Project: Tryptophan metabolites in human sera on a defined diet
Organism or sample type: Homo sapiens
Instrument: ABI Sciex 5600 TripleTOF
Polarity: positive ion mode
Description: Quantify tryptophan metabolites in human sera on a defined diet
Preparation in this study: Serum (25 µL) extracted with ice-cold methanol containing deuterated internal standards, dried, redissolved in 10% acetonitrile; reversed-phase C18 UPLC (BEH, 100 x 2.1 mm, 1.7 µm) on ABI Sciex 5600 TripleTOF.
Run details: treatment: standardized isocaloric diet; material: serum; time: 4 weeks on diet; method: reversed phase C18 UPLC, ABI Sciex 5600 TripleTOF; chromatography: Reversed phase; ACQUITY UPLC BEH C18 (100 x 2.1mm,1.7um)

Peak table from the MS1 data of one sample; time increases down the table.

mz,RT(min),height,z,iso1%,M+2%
110.018,0.65,4.0e3,-,-,-
175.137,0.73,7.3e3,-,-,-
272.976,0.73,2.8e3,-,-,-
130.098,0.73,1.5e3,-,-,-
430.967,0.81,5.6e4,-,-,-
327.091,0.81,2.3e3,-,-,-
294.974,0.85,4.7e3,1,6,-
226.976,0.88,5.7e4,-,-,-
498.965,0.88,4.0e4,-,-,-
158.980,0.88,3.5e4,-,-,-
362.971,0.88,3.3e4,-,-,-
90.984,0.88,1.5e4,-,-,-
219.107,0.88,3.5e3,-,-,-
174.956,0.88,2.3e3,1,5,9
106.960,0.88,1.7e3,-,-,-
203.074,0.96,1.5e5,-,-,-
162.129,0.96,2.9e4,1,7,-
140.082,0.96,2.4e4,-,-,-
191.061,0.96,1.4e4,-,-,-
114.076,0.96,1.1e4,-,-,-
104.116,0.96,5.9e3,-,-,-
245.103,1.00,1.7e4,1,13,-
116.081,1.00,1.6e4,-,-,-
61.043,1.00,1.0e4,-,-,-
258.141,1.00,7.1e3,-,-,-
70.070,1.00,4.7e3,-,-,-
325.153,1.00,3.6e3,-,-,-
166.101,1.00,2.4e3,-,-,-
414.098,1.00,2.4e3,-,-,-
298.137,1.00,1.9e3,-,-,-
163.076,1.00,1.6e3,-,-,-
72.086,1.04,1.1e4,-,-,-
276.152,1.04,8.4e3,-,-,-
294.039,1.04,3.2e3,-,-,-
223.118,1.04,2.6e3,-,-,-
278.157,1.04,1.8e3,-,-,-
365.151,1.04,1.7e3,-,-,-
287.144,1.04,1.4e3,-,-,-
130.098,1.08,5.0e3,-,-,-
229.180,1.08,4.1e3,1,18,-
170.110,1.08,1.9e3,-,-,-
276.176,1.11,1.8e3,-,-,-
262.159,1.15,1.2e4,-,-,-
104.062,1.15,3.3e3,-,-,-
79.027,1.19,5.0e4,-,-,-
64.002,1.19,7.2e3,-,-,-
61.014,1.19,1.6e3,-,-,-
166.074,1.23,5.1e3,-,-,-
269.056,1.23,2.4e3,-,-,-
91.061,1.23,2.2e3,-,-,-
294.190,1.57,1.5e3,1,20,-
86.067,1.73,2.5e3,-,-,-
128.082,1.80,1.9e3,-,-,-
155.097,1.80,1.8e3,-,-,-
232.181,1.96,2.0e3,1,23,-
120.091,2.19,5.4e4,1,17,-
166.102,2.19,4.9e4,1,16,-
103.063,2.19,6.3e3,-,-,-
149.074,2.19,3.1e3,-,-,-
131.061,2.19,2.7e3,-,-,-
107.058,2.19,1.5e3,-,-,-
328.179,2.69,3.1e3,-,-,-
310.166,2.69,2.8e3,-,-,-
100.084,2.72,3.7e3,-,-,-
130.979,2.72,2.8e3,-,-,-
112.966,2.72,2.0e3,-,-,-
169.115,2.72,1.7e3,1,14,-
352.355,2.76,1.8e3,-,-,-
188.090,3.03,1.5e5,1,22,-
205.120,3.03,8.6e4,-,-,-
181.091,3.03,8.2e3,-,-,-
176.092,3.18,2.6e3,-,-,-
246.198,3.26,4.1e3,-,-,-
367.196,3.26,3.7e3,-,-,-
185.148,3.34,6.1e3,-,-,-
352.354,3.38,3.6e3,1,38,6
79.027,3.41,1.7e3,1,6,5
181.091,3.49,2.3e3,-,-,-
114.102,3.80,2.8e3,-,-,-
247.172,3.95,5.7e3,-,-,-
188.091,3.95,3.1e3,-,-,-
169.103,4.10,4.9e3,-,-,-
151.090,4.10,2.9e3,1,12,-
123.092,4.10,2.8e3,1,12,-
258.049,4.10,1.7e3,-,-,-
156.118,4.33,2.8e3,-,-,-
139.089,4.33,1.7e3,-,-,-
197.150,4.33,1.6e3,-,-,-
217.131,4.76,4.6e3,-,-,-
257.129,4.76,3.3e3,-,-,-
96.969,4.79,3.5e3,-,-,-
185.148,4.79,3.3e3,-,-,-
158.977,4.79,3.2e3,-,-,-
158.134,4.79,2.3e3,-,-,-
260.216,4.83,5.2e3,-,-,-
112.966,4.83,2.4e3,-,-,-
352.356,4.83,1.5e3,-,-,-
130.062,4.91,1.5e3,-,-,-
209.101,4.95,1.5e3,-,-,-
187.116,5.06,2.7e3,-,-,-
